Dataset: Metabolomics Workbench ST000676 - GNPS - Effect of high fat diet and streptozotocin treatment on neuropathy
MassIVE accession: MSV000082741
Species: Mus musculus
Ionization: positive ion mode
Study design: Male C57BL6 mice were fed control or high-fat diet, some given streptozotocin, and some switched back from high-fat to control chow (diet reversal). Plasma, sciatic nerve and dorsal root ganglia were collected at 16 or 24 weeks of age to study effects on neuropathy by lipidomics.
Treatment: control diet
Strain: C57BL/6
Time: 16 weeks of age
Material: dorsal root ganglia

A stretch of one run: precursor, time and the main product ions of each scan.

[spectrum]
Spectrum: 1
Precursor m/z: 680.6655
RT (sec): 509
#,Peak m/z,intensity
1,59.0633,2
2,354.4102,1
3,381.2966,2
4,383.1352,1
5,383.3159,5
6,407.3145,7
7,409.3286,2
8,439.2003,5
9,495.2641,20
10,551.3271,22
11,575.5040,8
12,607.3876,31
13,662.6438,3
14,663.4512,100
15,680.6614,30

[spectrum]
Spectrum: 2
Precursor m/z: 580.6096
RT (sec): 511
#,Peak m/z,intensity
1,59.0635,6
2,137.1273,1
3,268.2949,8
4,284.2981,2
5,286.3073,1
6,301.1409,32
7,302.1418,37
8,310.3070,1
9,312.3137,1
10,312.3261,1
11,340.3504,2
12,354.4090,1
13,517.4622,3
14,522.5607,40
15,545.5573,1
16,548.5626,4
17,562.5977,11
18,563.4497,1
19,563.5441,2
20,563.5612,3
21,578.7444,1
22,580.6103,100

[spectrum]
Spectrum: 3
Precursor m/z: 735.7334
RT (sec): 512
#,Peak m/z,intensity
1,88.1125,14
2,184.0741,24
3,185.0750,6
4,282.2815,14
5,339.2847,6
6,339.3027,5
7,354.4164,4
8,630.6060,3
9,630.6273,7
10,634.6771,3
11,648.6326,6
12,648.6656,7
13,653.5493,12
14,677.7098,4
15,718.5503,11
16,735.7238,100

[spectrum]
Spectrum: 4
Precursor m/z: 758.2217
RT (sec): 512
#,Peak m/z,intensity
1,147.0640,1
2,207.0296,1
3,221.0850,3
4,266.9998,1
5,281.0490,16
6,295.1014,1
7,326.9659,1
8,341.0146,7
9,355.0693,5
10,415.0362,5
11,429.0885,8
12,475.0050,1
13,503.1017,13
14,758.2202,100

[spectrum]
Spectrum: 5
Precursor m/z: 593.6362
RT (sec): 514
#,Peak m/z,intensity
1,59.0630,20
2,282.3154,10
3,310.3083,53
4,354.4112,14
5,355.4133,14
6,523.5607,28
7,534.5413,13
8,535.5619,100
9,536.5768,8
10,559.5922,26
11,575.6124,4
12,575.6298,13
13,576.6010,12

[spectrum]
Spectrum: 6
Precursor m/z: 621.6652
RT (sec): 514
#,Peak m/z,intensity
1,59.0635,3
2,88.1135,21
3,505.3486,3
4,522.5496,3
5,522.5719,7
6,534.5564,100
7,548.5918,3
8,604.3461,6
9,604.4988,5
10,604.5884,9
11,621.6595,82

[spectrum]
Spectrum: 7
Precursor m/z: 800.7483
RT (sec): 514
#,Peak m/z,intensity
1,184.0745,1
2,354.4039,1
3,391.2817,1
4,522.5648,100
5,602.5840,2
6,602.6008,1
7,620.5912,3
8,620.6190,2
9,638.6473,1
10,659.5999,2
11,782.6608,11

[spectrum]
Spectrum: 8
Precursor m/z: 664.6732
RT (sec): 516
#,Peak m/z,intensity
1,59.0641,3
2,264.2651,18
3,282.2826,4
4,341.3032,5
5,383.1339,4
6,384.1404,5
7,439.2029,15
8,440.2089,6
9,495.2635,27
10,496.2683,53
11,549.4800,4
12,551.3280,16
13,552.3304,61
14,606.6177,16
15,607.3661,4
16,607.3885,4
17,608.3916,100
18,629.5294,10
19,646.6551,59
20,647.5606,3
21,647.6378,6
22,664.6786,91

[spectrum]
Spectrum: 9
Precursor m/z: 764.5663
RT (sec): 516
#,Peak m/z,intensity
1,101.1103,1
2,102.1276,10
3,184.0809,2
4,253.2593,1
5,579.5344,21
6,607.3739,1
7,607.3983,1
8,623.5104,3
9,623.6232,2
10,663.4376,2
11,663.4579,3
12,663.6415,3
13,706.7004,2
14,746.7593,1
15,764.5746,100

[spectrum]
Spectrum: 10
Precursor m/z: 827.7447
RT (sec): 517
#,Peak m/z,intensity
1,252.2632,1
2,264.2687,11
3,265.2713,7
4,617.6306,1
5,628.6359,1
6,629.6388,12
7,631.6503,2
8,645.6170,1
9,646.6456,6
10,647.6458,39
11,665.6614,6
12,808.7090,1
13,809.7031,100

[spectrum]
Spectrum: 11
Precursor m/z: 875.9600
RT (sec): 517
#,Peak m/z,intensity
1,354.4086,17
2,689.6404,8
3,690.6427,100
4,817.7031,1
5,840.7135,5
6,858.7232,4
7,875.9531,5

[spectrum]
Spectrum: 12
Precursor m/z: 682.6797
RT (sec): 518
#,Peak m/z,intensity
1,59.0634,1
2,264.2627,1
3,354.4120,2
4,496.2622,2
5,496.2809,3
6,497.2714,13
7,552.3340,7
8,553.3384,22
9,601.5670,1
10,608.3793,2
11,608.4023,2
12,609.3928,28
13,609.4307,2
14,619.6279,1
15,646.6248,1
16,647.5824,1
17,664.4432,2
18,664.6459,6
19,665.4605,100
20,665.5090,3
21,682.6761,32

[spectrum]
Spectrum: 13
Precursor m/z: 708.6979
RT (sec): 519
#,Peak m/z,intensity
1,59.0628,6
2,354.4099,3
3,430.2501,4
4,439.1903,1
5,495.2494,3
6,495.2694,4
7,551.3320,7
8,607.3856,8
9,631.6328,3
10,632.6353,3
11,632.6672,1
12,649.6323,1
13,650.6104,1
14,650.6434,4
15,650.6809,12
16,663.4474,7
17,663.4911,3
18,690.6622,2
19,691.4804,3
20,691.5398,1
21,691.6548,1
22,708.6962,100

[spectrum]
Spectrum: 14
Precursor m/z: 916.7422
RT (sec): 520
#,Peak m/z,intensity
1,184.0724,8
2,733.6017,2
3,733.6265,2
4,821.4642,2
5,834.6715,1
6,840.7474,1
7,856.5811,2
8,857.6091,3
9,858.6915,100

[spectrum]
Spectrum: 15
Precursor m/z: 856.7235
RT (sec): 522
#,Peak m/z,intensity
1,184.0720,4
2,264.2674,8
3,292.2979,3
4,646.6479,5
5,658.6464,29
6,660.6595,2
7,676.6555,37
8,694.6752,3
9,761.5151,2
10,773.5415,1
11,797.5659,1
12,836.0225,1
13,838.7122,100
14,856.7149,64

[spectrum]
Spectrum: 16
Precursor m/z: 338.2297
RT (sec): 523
#,Peak m/z,intensity
1,59.0632,100
2,60.0597,10
3,60.0675,18
4,60.0842,32
5,88.1116,4
6,149.0226,11
7,209.1234,6
8,256.2669,16
9,279.1041,4
10,296.1676,9
11,296.1907,2
12,303.2365,16
13,321.3166,13

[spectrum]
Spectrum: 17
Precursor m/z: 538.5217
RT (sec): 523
#,Peak m/z,intensity
1,59.0663,1
2,281.0446,1
3,282.3029,1
4,338.3731,3
5,408.3796,1
6,426.3885,12
7,480.2284,1
8,480.2779,2
9,492.5438,11
10,492.5730,1
11,520.5311,1
12,520.5764,7
13,521.5460,2
14,538.5250,100

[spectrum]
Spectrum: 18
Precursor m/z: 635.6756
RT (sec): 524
#,Peak m/z,intensity
1,88.1123,7
2,88.1179,3
3,282.3214,3
4,291.2391,7
5,292.2384,5
6,354.4063,9
7,355.4090,38
8,356.3852,8
9,356.4194,25
10,357.3842,6
11,357.4181,20
12,491.2935,3
13,534.5497,10
14,534.5726,7
15,536.5706,1
16,548.5715,100
17,548.6173,4
18,576.5928,5
19,577.6044,9
20,617.6224,22
21,618.4232,19
22,618.6353,19

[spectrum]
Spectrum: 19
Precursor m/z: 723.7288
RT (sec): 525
#,Peak m/z,intensity
1,59.0633,4
2,439.1849,2
3,439.2130,2
4,454.2173,2
5,495.2642,9
6,496.2745,2
7,551.3214,13
8,580.3491,2
9,580.5430,2
10,582.5430,2
11,607.3857,20
12,608.3642,4
13,622.6514,2
14,625.5067,2
15,625.5389,4
16,636.6241,7
17,636.6466,2
18,663.4507,100
19,664.4416,7
20,665.6654,3
21,665.7075,2
22,706.5010,30

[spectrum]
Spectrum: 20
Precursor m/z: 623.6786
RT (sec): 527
#,Peak m/z,intensity
1,88.1135,13
2,284.2940,1
3,536.5754,100
4,623.6796,33

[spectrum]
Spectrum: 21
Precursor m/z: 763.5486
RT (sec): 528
#,Peak m/z,intensity
1,184.0732,100
2,185.0776,23
3,536.5701,15
4,578.5122,17
5,578.5392,8
6,622.6260,14
7,662.6816,14
8,676.6862,6
9,681.5988,6
10,761.1753,9

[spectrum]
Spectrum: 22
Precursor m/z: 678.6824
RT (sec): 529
#,Peak m/z,intensity
1,143.1174,5
2,143.1574,6
3,177.1163,8
4,264.2675,25
5,291.2288,6
6,292.2977,4
7,390.3059,10
8,391.3013,5
9,580.5364,15
10,591.6112,12
11,632.6724,8
12,636.5765,8
13,642.6337,5
14,643.5720,7
15,643.6651,5
16,660.6230,7
17,660.6694,60
18,660.7036,6
19,661.4426,5
20,661.4583,16
21,661.5843,9
22,678.6848,100

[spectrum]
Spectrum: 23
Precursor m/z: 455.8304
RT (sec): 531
#,Peak m/z,intensity
1,86.0944,1
2,125.0016,3
3,163.0168,2
4,321.2105,100
5,354.3888,4
6,354.3992,5
7,354.4110,14
8,354.4386,2
9,407.3071,14
10,407.3305,3
11,414.2600,10
12,435.3201,3
13,455.8345,53

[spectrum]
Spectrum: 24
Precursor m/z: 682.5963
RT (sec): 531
#,Peak m/z,intensity
1,265.2531,2
2,381.3079,1
3,383.3119,20
4,409.3286,30
5,411.3501,1
6,411.3685,1
7,497.2734,4
8,549.4658,1
9,549.4957,1
10,552.3237,2
11,553.3407,5
12,577.5157,35
13,605.5726,1
14,608.3799,1
15,609.3819,2
16,609.4086,5
17,646.6242,2
18,664.6419,2
19,664.6666,3
20,664.6995,1
21,665.4552,23
22,682.5910,100

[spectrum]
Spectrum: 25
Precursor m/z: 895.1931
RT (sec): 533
#,Peak m/z,intensity
1,146.9810,9
2,689.6427,26
3,690.6522,6
4,711.6227,83
5,712.6258,21
6,835.6171,100
7,836.6123,39
8,895.1904,35

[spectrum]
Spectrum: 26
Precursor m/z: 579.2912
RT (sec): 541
#,Peak m/z,intensity
1,301.1404,100
2,579.2952,17

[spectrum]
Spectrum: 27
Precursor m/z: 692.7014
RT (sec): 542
#,Peak m/z,intensity
1,59.0637,5
2,301.1413,26
3,302.1435,14
4,412.4488,1
5,413.2650,48
6,413.4657,3
7,414.2691,69
8,577.5155,67
9,591.6216,2
10,604.6383,1
11,616.6662,1
12,634.6368,4
13,634.6599,5
14,634.6848,1
15,643.5875,2
16,674.6374,1
17,674.6715,4
18,674.7464,2
19,675.4962,3
20,675.5305,1
21,675.6842,2
22,692.6984,100

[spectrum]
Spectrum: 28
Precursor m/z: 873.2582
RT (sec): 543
#,Peak m/z,intensity
1,184.0726,100
2,185.0751,8
3,688.6316,4
4,870.9195,4
5,873.2632,3

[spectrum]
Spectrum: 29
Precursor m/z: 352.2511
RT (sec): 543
#,Peak m/z,intensity
1,74.0985,100
2,88.1112,2
3,156.1416,2
4,279.0788,2
5,334.2096,3
6,352.2509,33

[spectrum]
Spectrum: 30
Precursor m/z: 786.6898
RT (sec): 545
#,Peak m/z,intensity
1,88.1124,9
2,184.0727,31
3,392.2882,2
4,395.3502,3
5,448.3340,1
6,508.5716,14
7,579.5413,2
8,599.5012,2
9,601.5291,1
10,645.6185,3
11,699.5064,1
12,699.6132,3
13,784.0900,2
14,786.6848,100

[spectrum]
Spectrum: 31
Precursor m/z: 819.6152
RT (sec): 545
#,Peak m/z,intensity
1,184.0720,27
2,185.0801,8
3,429.2369,12
4,633.5767,6
5,633.5949,3
6,634.5828,100
7,636.6418,3
8,662.5999,4
9,677.6589,6
10,732.5400,11
11,737.5738,7
12,759.4405,2
13,759.4775,3
14,759.5405,5
15,760.5834,6
16,761.5270,4
17,761.5916,61
18,783.7697,5
19,801.7222,5

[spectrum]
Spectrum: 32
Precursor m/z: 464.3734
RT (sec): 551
#,Peak m/z,intensity
1,69.0716,2
2,74.0982,63
3,88.1136,4
4,149.0222,3
5,223.0583,5
6,342.0156,4
7,343.0239,4
8,406.4139,2
9,431.0861,7
10,464.3751,100

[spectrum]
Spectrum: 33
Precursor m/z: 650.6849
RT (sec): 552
#,Peak m/z,intensity
1,264.2587,30
2,284.2974,17
3,301.1454,16
4,327.3395,9
5,338.3839,17
6,340.3522,9
7,352.3578,14
8,353.3691,14
9,364.3673,28
10,365.3422,12
11,563.5896,22
12,564.6075,27
13,592.6334,66
14,615.6039,19
15,632.6031,9
16,632.6371,100
17,632.6822,47
18,633.6056,9
19,633.6423,25
20,633.6739,16
21,640.6014,10
22,640.6330,55

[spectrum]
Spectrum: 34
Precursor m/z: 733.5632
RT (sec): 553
#,Peak m/z,intensity
1,59.0617,1
2,71.0879,2
3,170.1349,1
4,177.1098,1
5,184.0755,10
6,186.0752,1
7,360.3521,2
8,392.2986,1
9,564.5886,1
10,640.5953,1
11,640.6320,19
12,646.6971,1
13,680.5894,1
14,680.6199,13
15,680.6511,1
16,697.5996,9
17,715.7327,1
18,716.5656,3
19,716.5872,5
20,716.6506,1
21,731.1667,3
22,733.5702,100

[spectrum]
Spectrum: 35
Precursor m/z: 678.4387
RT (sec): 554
#,Peak m/z,intensity
1,360.3521,3
2,361.3543,7
3,362.3574,7
4,363.3589,3
5,640.6219,1
6,641.6277,6
7,642.6321,22
8,643.6368,100
9,660.6552,3
10,661.6485,3

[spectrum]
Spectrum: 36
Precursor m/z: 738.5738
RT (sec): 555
#,Peak m/z,intensity
1,80.9489,3
2,175.1169,1
3,433.2763,2
4,437.3566,3
5,438.3567,3
6,439.3600,1
7,440.3813,2
8,464.3777,2
9,465.3865,2
10,551.4950,2
11,577.4970,1
12,603.5571,2
13,605.5114,2
14,605.5578,3
15,623.4875,1
16,680.6115,17
17,680.6405,10
18,685.5470,1
19,689.6348,2
20,703.5687,3
21,703.6047,2
22,738.5775,100

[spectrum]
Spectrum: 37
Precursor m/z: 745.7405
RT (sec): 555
#,Peak m/z,intensity
1,88.0766,1
2,88.1122,5
3,354.4064,6
4,355.4117,3
5,466.5312,53
6,467.5355,100
7,565.6299,1
8,604.5367,3
9,641.6212,1
10,685.4409,1
11,727.7053,2

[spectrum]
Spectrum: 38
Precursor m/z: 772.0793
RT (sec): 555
#,Peak m/z,intensity
1,184.0780,8
2,263.2663,7
3,352.2056,8
4,352.2156,13
5,640.6330,5
6,753.5906,16
7,772.0887,100

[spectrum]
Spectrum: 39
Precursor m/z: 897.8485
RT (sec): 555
#,Peak m/z,intensity
1,184.0678,2
2,207.9957,9
3,617.5299,1
4,690.6307,5
5,712.6076,2
6,712.6502,2
7,714.6432,3
8,714.6669,3
9,790.1806,1
10,792.7279,71
11,810.5994,4
12,810.6423,2
13,837.5413,3
14,837.5730,2
15,838.6105,4
16,838.6445,8
17,894.7331,1
18,894.7922,1
19,897.8448,100

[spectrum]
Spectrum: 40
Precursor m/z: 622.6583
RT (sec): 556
#,Peak m/z,intensity
1,59.0635,10
2,284.2959,2
3,564.6080,69
4,604.6359,2
5,622.6600,100

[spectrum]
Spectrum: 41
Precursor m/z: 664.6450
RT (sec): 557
#,Peak m/z,intensity
1,383.1320,1
2,439.2011,1
3,440.2120,2
4,495.2645,5
5,496.2686,11
6,549.4851,1
7,551.3300,2
8,551.3504,1
9,552.3329,10
10,564.6023,2
11,565.6082,2
12,577.6165,1
13,606.6411,1
14,607.3831,2
15,608.3951,17
16,629.5422,2
17,646.5912,1
18,646.6368,1
19,646.6686,2
20,647.6602,1
21,662.3423,1
22,664.6489,100

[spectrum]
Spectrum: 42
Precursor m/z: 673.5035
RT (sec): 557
#,Peak m/z,intensity
1,358.3378,11
2,360.3575,4
3,394.3134,3
4,564.6000,5
5,586.6068,2
6,638.6135,100
7,639.6262,9
8,655.6168,13
9,656.6280,1
10,673.5117,16

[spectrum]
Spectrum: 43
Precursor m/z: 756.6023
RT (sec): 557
#,Peak m/z,intensity
1,337.2413,13
2,397.2893,3
3,416.3016,1
4,478.5272,7
5,551.4898,2
6,573.4887,1
7,633.5450,1
8,636.5515,1
9,696.5815,21
10,696.6195,2
11,697.4670,1
12,697.4915,1
13,721.6429,2
14,739.5527,1
15,739.6345,1
16,756.6064,100

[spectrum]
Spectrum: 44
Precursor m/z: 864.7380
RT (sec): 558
#,Peak m/z,intensity
1,184.0775,3
2,301.1404,45
3,549.4837,1
4,573.4854,1
5,575.5034,3
6,577.5088,6
7,586.5880,64
8,586.6398,2
9,591.4868,5
10,591.5151,3
11,593.5298,1
12,679.5583,4
13,680.6239,4
14,682.6304,4
15,745.6472,2
16,782.5528,2
17,804.6395,2
18,805.6021,4
19,829.7126,1
20,847.6979,1
21,861.9412,4
22,864.7402,100

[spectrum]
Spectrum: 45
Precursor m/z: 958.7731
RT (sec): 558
#,Peak m/z,intensity
1,184.0715,3
2,285.2421,1
3,301.1407,22
4,523.4685,1
5,551.3439,1
6,566.5972,1
7,568.5884,2
8,663.4262,1
9,663.4537,10
10,679.6183,1
11,680.4637,1
12,680.4918,2
13,680.6195,100
14,898.5750,2
15,900.7465,56

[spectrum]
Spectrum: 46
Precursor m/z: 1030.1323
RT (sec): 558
#,Peak m/z,intensity
1,466.4900,6
2,466.5333,100
3,480.5065,3
4,481.4922,3
5,579.5449,2
6,1030.1287,12

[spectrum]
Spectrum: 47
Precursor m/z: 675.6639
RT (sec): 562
#,Peak m/z,intensity
1,360.3517,16
2,640.6270,100
3,658.6382,3
4,675.6646,12

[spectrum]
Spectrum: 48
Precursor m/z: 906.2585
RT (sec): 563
#,Peak m/z,intensity
1,147.0701,1
2,207.0321,1
3,221.0804,4
4,281.0483,3
5,281.0602,1
6,295.1029,2
7,340.9976,1
8,341.0151,1
9,341.0252,3
10,355.0697,13
11,400.9910,1
12,415.0264,1
13,429.0893,17
14,503.0833,1
15,503.1075,3
16,651.1185,1
17,818.8170,1
18,846.5917,1
19,889.2519,2
20,900.7350,1
21,900.7679,2
22,906.2591,100

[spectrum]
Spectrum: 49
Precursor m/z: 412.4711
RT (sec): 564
#,Peak m/z,intensity
1,254.2842,2
2,272.2950,5
3,282.3143,5
4,284.3320,1
5,300.3261,100
6,310.3457,1
7,328.3580,4
8,338.3784,4
9,356.3888,58

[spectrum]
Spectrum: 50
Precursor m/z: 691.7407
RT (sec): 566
#,Peak m/z,intensity
1,102.1289,1
2,301.1411,29
3,413.2649,100
4,576.5091,2
5,590.6207,5
6,604.6385,10
7,656.6573,3
8,673.6625,1

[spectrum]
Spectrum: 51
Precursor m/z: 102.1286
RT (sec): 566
#,Peak m/z,intensity
1,53.0053,1
2,57.0744,2
3,58.0692,7
4,60.0476,69
5,60.0839,26
6,72.0807,1
7,74.0986,4
8,102.1283,100

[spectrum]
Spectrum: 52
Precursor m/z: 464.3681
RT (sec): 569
#,Peak m/z,intensity
1,74.0983,59
2,88.1143,6
3,147.0672,6
4,326.0203,7
5,343.0105,8
6,429.2516,4
7,431.0982,6
8,447.1006,6
9,464.3679,100

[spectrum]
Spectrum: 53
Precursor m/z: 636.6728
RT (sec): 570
#,Peak m/z,intensity
1,59.0631,8
2,284.2989,24
3,338.3392,45
4,339.3456,31
5,363.3347,8
6,480.5549,17
7,536.5748,6
8,549.5803,13
9,578.6169,100
10,578.6586,20
11,580.6028,60
12,590.6078,8
13,594.6193,13
14,601.5292,9
15,601.6099,8
16,601.6257,28
17,618.5399,7
18,618.5773,14
19,618.6354,38
20,619.5756,10
21,619.6140,27
22,619.6667,9

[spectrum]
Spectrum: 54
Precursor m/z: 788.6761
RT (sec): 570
#,Peak m/z,intensity
1,184.0735,88
2,467.4085,4
3,480.5472,5
4,491.4212,9
5,521.4518,6
6,575.5038,6
7,577.5283,5
8,601.6180,3
9,603.5359,100
10,753.7525,4
11,770.7265,16
12,771.5892,4
13,771.7480,5

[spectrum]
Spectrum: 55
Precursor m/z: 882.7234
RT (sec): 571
#,Peak m/z,intensity
1,59.0617,12
2,86.0693,12
3,88.1084,14
4,88.1143,23
5,135.1379,7
6,146.9821,8
7,163.1575,16
8,197.0836,96
9,207.9946,60
10,480.5423,31
11,481.5557,27
12,482.5551,7
13,492.5415,52
14,492.5527,100
15,531.4865,14
16,697.5108,33
17,697.6263,41
18,764.7355,17
19,806.7661,79
20,822.4359,18
21,822.5513,27

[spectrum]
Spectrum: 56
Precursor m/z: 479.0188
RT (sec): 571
#,Peak m/z,intensity
1,88.1124,100
2,89.1152,14
3,460.9213,6

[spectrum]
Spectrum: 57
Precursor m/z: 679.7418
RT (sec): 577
#,Peak m/z,intensity
1,88.1135,12
2,592.6375,100
3,679.7417,21

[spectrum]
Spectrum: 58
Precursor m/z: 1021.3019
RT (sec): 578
#,Peak m/z,intensity
1,59.0634,3
2,239.2356,4
3,264.2676,4
4,383.2737,2
5,401.2998,1
6,427.4723,2
7,574.5439,1
8,576.5693,2
9,577.5758,1
10,595.6443,2
11,602.5877,3
12,604.5910,1
13,605.5967,1
14,620.5809,1
15,621.6060,1
16,1002.8271,2
17,1002.8672,6
18,1002.8937,2
19,1002.9301,1
20,1003.8636,7
21,1003.9072,1
22,1021.3033,100

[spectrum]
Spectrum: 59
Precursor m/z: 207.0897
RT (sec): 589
#,Peak m/z,intensity
1,65.9327,21
2,80.9519,14
3,83.0499,5
4,121.9727,23
5,123.0285,17
6,124.9329,23
7,152.9461,6
8,165.1261,7
9,165.9514,13
10,165.9644,100

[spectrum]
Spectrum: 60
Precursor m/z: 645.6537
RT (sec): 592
#,Peak m/z,intensity
1,81.0693,1
2,165.1596,1
3,367.2442,2
4,368.3310,1
5,375.3612,1
6,508.5686,5
7,627.2969,1
8,627.6320,16
9,627.6580,3
10,643.5958,1
11,645.6506,100

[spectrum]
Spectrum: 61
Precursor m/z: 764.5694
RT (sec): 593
#,Peak m/z,intensity
1,102.1274,9
2,145.1096,1
3,184.0701,2
4,327.2951,1
5,495.2744,1
6,551.3183,1
7,579.5266,15
8,607.3746,2
9,623.5068,5
10,663.4458,3
11,663.7214,2
12,663.7587,1
13,677.7162,1
14,677.7498,3
15,728.6879,1
16,729.6721,3
17,762.2390,1
18,764.5742,100

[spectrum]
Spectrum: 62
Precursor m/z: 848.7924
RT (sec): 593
#,Peak m/z,intensity
1,549.4901,3
2,550.4772,2
3,551.4814,1
4,563.5353,1
5,564.5656,1
6,570.5790,2
7,570.6150,1
8,574.4770,1
9,574.4979,1
10,575.4847,2
11,575.5107,4
12,576.4885,1
13,577.4816,1
14,592.5801,3
15,663.6231,10
16,723.3396,1
17,747.7029,1
18,747.7294,2
19,761.5928,1
20,831.6219,4
21,846.0454,1
22,848.7900,100

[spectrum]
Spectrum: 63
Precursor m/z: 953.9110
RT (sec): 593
#,Peak m/z,intensity
1,604.6481,2
2,621.2822,1
3,765.5901,1
4,792.7135,4
5,792.7573,4
6,795.5949,1
7,797.5991,1
8,797.6246,4
9,808.6514,1
10,811.5891,1
11,846.5392,3
12,848.7910,42
13,848.8491,3
14,853.6408,4
15,853.6799,1
16,864.5652,1
17,895.6735,1
18,895.7910,1
19,895.8214,1
20,906.6365,1
21,907.7142,3
22,953.9036,100
